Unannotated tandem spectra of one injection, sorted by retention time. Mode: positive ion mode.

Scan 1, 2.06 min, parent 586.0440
118.043(9),124.003(12),198.034(10),204.970(11),206.972(10),211.061(9),245.939(13),250.976(9),262.112(9),274.157(9),283.206(9),285.962(12),288.994(9),297.947(10),329.952(10),351.961(12),367.968(9),390.773(11),395.969(10),413.969(11),414.983(10),415.255(9),423.158(13),455.970(9),455.998(10),475.989(15),476.052(9),494.007(18),523.333(9),532.279(12),541.329(9),558.012(100),558.139(11),559.014(20),561.421(9),586.040(27)

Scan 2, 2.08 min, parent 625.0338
477.987(5),540.004(11),622.028(100),623.030(28)

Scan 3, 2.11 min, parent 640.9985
90.030(31),96.083(31),129.079(23),178.008(22),209.850(26),229.128(35),269.063(21),279.970(26),287.979(22),302.093(28),303.075(26),303.272(36),308.996(47),310.872(25),317.149(27),331.962(26),332.227(27),334.840(22),359.239(24),384.067(26),385.147(22),395.075(25),398.965(21),412.881(31),419.124(29),455.975(21),476.976(21),527.886(27),538.019(23),538.128(22),558.000(26),577.549(22),587.118(26),602.019(100),621.440(22),641.006(29)

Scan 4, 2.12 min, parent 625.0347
477.987(5),540.005(11),622.028(100),623.030(31)

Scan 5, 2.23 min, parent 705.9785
102.969(12),129.099(9),183.979(9),212.968(10),236.978(13),238.971(10),239.125(12),245.168(13),251.083(9),326.250(10),342.658(12),353.065(9),419.116(10),420.081(10),433.099(9),436.124(11),444.688(9),448.843(9),453.978(9),467.933(10),480.713(9),537.055(10),537.935(9),553.064(9),569.931(10),573.647(11),602.024(27),603.183(10),622.031(25),626.376(9),644.008(100),645.016(20),646.029(9),666.231(9),687.089(9),705.975(27)

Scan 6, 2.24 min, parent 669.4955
152.056(5),156.082(5),159.097(4),184.068(4),245.931(4),251.136(4),253.144(5),259.134(5),342.747(4),359.235(4),359.680(4),391.190(5),396.091(4),414.959(4),429.961(5),440.661(4),477.979(9),535.191(4),540.007(16),558.028(4),614.808(4),622.026(100),623.028(10)

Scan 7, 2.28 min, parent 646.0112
125.030(11),136.070(15),206.817(10),209.939(11),237.119(10),285.106(10),289.983(14),291.016(10),291.953(10),296.916(13),298.267(11),305.113(11),311.191(13),324.966(10),337.216(11),340.128(14),341.240(11),359.238(10),363.820(9),366.148(14),381.205(11),383.086(10),402.825(11),416.974(10),443.214(10),482.173(10),527.386(13),537.806(11),542.013(12),544.037(10),580.351(10),583.156(10),603.035(12),611.255(11),644.005(100),644.143(10)

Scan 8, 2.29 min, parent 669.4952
145.107(4),231.127(4),247.984(4),276.000(5),331.231(5),342.151(6),351.002(5),455.980(6),466.764(4),484.017(5),527.406(4),530.249(4),535.181(4),540.001(8),541.003(8),558.007(6),602.192(5),622.026(100),623.032(12),624.027(12)

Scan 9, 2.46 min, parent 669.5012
173.130(5),187.098(5),188.013(5),192.967(5),213.104(4),233.129(6),233.153(4),264.977(5),281.059(5),291.067(5),347.944(5),349.247(5),350.168(5),358.192(5),358.685(5),363.088(5),381.947(5),386.927(6),393.971(8),403.140(5),413.960(5),440.151(5),442.281(4),455.975(6),478.003(5),488.207(6),491.206(5),494.216(8),496.025(5),540.000(13),558.016(4),602.022(8),622.024(100),623.032(25),624.027(15),659.976(5)

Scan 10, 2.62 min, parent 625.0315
477.988(5),540.004(13),558.014(4),622.028(100),623.030(31)

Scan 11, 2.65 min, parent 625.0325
393.970(4),477.987(5),540.004(14),558.014(4),622.028(100),623.030(30)

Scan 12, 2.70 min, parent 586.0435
70.026(14),101.076(11),112.037(11),155.078(11),174.026(14),195.077(12),198.974(11),211.141(11),217.110(12),226.969(16),234.095(11),241.083(10),245.931(11),251.105(13),268.985(11),278.114(12),281.153(12),283.042(11),294.175(11),331.954(12),332.042(10),332.230(11),350.962(11),352.007(11),375.055(12),375.876(13),382.009(11),397.008(14),455.990(19),464.504(13),465.202(16),513.206(11),521.779(14),558.015(100),559.016(13),586.044(42)

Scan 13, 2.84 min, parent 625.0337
477.987(5),540.005(13),558.014(4),622.028(100),623.030(32)

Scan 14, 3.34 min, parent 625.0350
477.987(6),540.004(10),622.028(100),623.030(30)

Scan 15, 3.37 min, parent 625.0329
477.987(5),540.004(13),558.014(4),622.028(100),623.030(29)

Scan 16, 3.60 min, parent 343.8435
84.079(12),86.097(13),98.059(13),110.071(100),111.072(12),120.084(31),121.082(10),129.103(10),130.088(16),130.106(9),131.103(9),151.085(13),155.095(10),158.085(9),163.080(16),166.099(14),167.084(9),167.151(11),180.096(9),184.107(10),186.125(9),205.966(9),222.120(9),226.124(10),231.118(10),240.123(31),240.161(14),241.148(10),244.165(19),245.173(10),248.146(11),266.158(23),287.150(10),288.152(15),329.126(10),341.178(13)

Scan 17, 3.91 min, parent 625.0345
477.988(5),540.004(11),558.014(4),622.028(100),623.030(32)

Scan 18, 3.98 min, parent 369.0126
84.045(66),84.080(60),91.058(69),97.099(59),110.072(92),111.051(81),115.088(69),124.041(63),128.107(55),153.008(53),155.094(57),158.095(100),175.121(56),196.096(70),196.153(62),203.085(57),208.103(53),212.112(54),213.101(55),222.126(54),225.099(86),244.160(56),247.936(98),254.106(57),254.930(79),287.962(59),290.992(65),307.029(64),309.947(95),318.222(56),321.211(67),323.849(74),340.113(62),351.960(82)

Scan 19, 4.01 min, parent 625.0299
477.988(5),540.004(12),558.014(5),622.029(100),623.030(32)

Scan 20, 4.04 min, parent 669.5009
104.118(10),110.073(9),111.073(12),116.066(14),129.103(14),141.106(10),157.136(12),187.128(9),197.128(10),209.056(9),220.099(9),224.104(9),247.142(9),342.692(10),346.167(9),357.690(14),381.174(9),382.207(12),392.193(11),394.183(9),398.179(10),422.186(10),472.247(20),474.210(9),540.009(9),541.005(10),543.597(9),544.715(10),562.010(9),602.020(21),618.284(10),622.026(100),623.030(13),624.036(14),641.812(9),663.807(14)

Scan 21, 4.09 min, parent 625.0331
477.986(6),540.003(13),622.028(100),623.030(32)

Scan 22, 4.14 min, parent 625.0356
477.988(5),540.003(13),558.015(4),622.028(100),623.030(32)

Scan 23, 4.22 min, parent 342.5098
84.083(30),85.085(12),102.056(13),107.053(16),110.071(100),120.079(15),123.055(20),129.104(30),130.070(18),130.084(14),132.059(13),139.073(12),147.113(37),148.121(14),149.110(18),161.101(14),181.102(13),181.134(16),184.019(12),184.105(12),186.127(17),190.112(12),195.115(17),203.156(13),213.086(20),217.133(19),226.153(29),240.135(14),241.131(19),244.165(61),268.226(14),274.156(13),313.179(23),319.050(16),323.229(23),324.397(12)

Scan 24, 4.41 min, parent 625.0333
477.988(6),540.004(12),558.015(5),622.028(100),623.031(32)

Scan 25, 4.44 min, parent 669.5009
129.104(10),130.092(13),130.108(9),192.942(10),213.113(11),217.109(14),225.108(9),274.944(10),296.108(10),314.163(9),315.173(10),326.204(16),327.131(10),327.213(11),331.147(10),370.007(11),387.726(10),427.274(9),435.170(10),461.224(12),485.763(11),490.291(10),517.226(10),526.494(11),533.601(10),540.004(12),545.202(11),546.214(9),576.150(10),577.152(11),602.028(14),622.028(100),623.030(15),636.811(11),657.339(10),664.319(10)

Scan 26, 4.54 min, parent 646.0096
84.043(17),91.054(21),102.059(14),110.073(16),119.062(15),120.080(14),121.035(15),129.099(28),155.115(14),203.112(14),205.063(14),216.934(17),245.071(14),251.085(19),297.131(15),314.672(14),323.119(15),340.109(17),342.011(14),346.137(14),347.180(20),367.163(15),374.678(14),395.166(14),402.175(15),413.236(14),470.301(15),480.254(17),490.229(14),506.854(15),534.188(14),570.381(16),604.299(14),608.393(14),631.320(15),644.008(100)

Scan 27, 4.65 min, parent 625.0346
393.968(5),477.989(4),540.004(13),622.028(100),623.030(33)

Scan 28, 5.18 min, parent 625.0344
477.987(6),540.004(13),558.015(4),622.028(100),623.030(31)

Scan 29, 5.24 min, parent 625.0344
477.988(6),540.004(13),558.014(5),622.028(100),623.030(33)

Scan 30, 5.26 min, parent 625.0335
477.987(6),540.005(13),558.014(5),622.029(100),623.031(31)

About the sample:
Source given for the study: environmental samples
Instrument: maXis
Preparation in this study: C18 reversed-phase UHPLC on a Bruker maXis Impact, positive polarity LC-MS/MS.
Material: bacterial isolate
Setting: cave
Project: Cave Bacteria Metabolic Profiling
Keywords: Cave Bacteria
